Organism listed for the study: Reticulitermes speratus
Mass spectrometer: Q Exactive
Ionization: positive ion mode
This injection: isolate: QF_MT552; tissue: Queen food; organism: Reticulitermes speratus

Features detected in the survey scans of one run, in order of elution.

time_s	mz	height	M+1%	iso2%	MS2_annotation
1836	730.5385	7.2e5	48	14	PC 32:2, C40H76NO8P [M+H]+
1858	527.8591	4.1e5	-	-
1867	878.5757	5.0e5	60	16	PI 36:3, C45H81O13P [M+NH4]+
1871	522.1502	4.2e5	42	28
1873	701.5596	5.1e5	41	11	SM 34:2;O2, C39H77N2O6P [M+H]+
1877	756.5542	5.3e5	41	14	PC 34:3, C42H78NO8P [M+H]+
1886	744.5543	5.6e5	40	12	C41H79NO8P+
1894	924.2706	3.6e5	91	72
1898	379.0136	5.1e5	14	-
1907	782.5698	2.1e6	52	15
1921	732.5542	7.0e5	43	14
1923	379.0136	1.5e6	-	-
1923	261.0658	6.9e5	14	-
1923	378.9779	6.6e5	-	-
1923	275.1179	5.9e5	-	-
1923	393.0657	3.9e5	-	-
1929	536.1661	1.3e8	52	36
1929	519.1392	9.0e5	51	55
1929	703.5751	8.3e5	47	12
1929	503.1073	4.3e5	45	26
1929	1210.8133	3.0e5	93	-
1931	537.1234	4.8e5	-	-
1931	281.0483	4.4e5	-	-
1931	536.2005	3.9e5	-	-
1941	740.5230	9.5e5	50	14	PE 36:4, C41H74NO8P [M+H]+
1941	586.4386	5.9e5	44	-
1943	732.5542	3.8e6	44	11
1946	368.3886	6.0e5	26	-
1957	690.5072	1.1e6	39	9
1960	645.5334	4.6e5	47	12
1971	413.3778	7.1e5	31	-
1979	690.5072	3.0e6	43	10
1979	712.4892	3.0e5	44	-
1984	758.5699	1.0e7	48	12	PC 34:2, C42H80NO8P [M+H]+
1984	780.5520	3.6e5	44	-
1986	746.5700	2.1e6	44	13
1994	808.5854	4.5e5	57	-
1996	444.4201	7.4e5	36	-
1996	554.4783	3.0e5	34	-
2000	555.8539	6.9e6	-	-
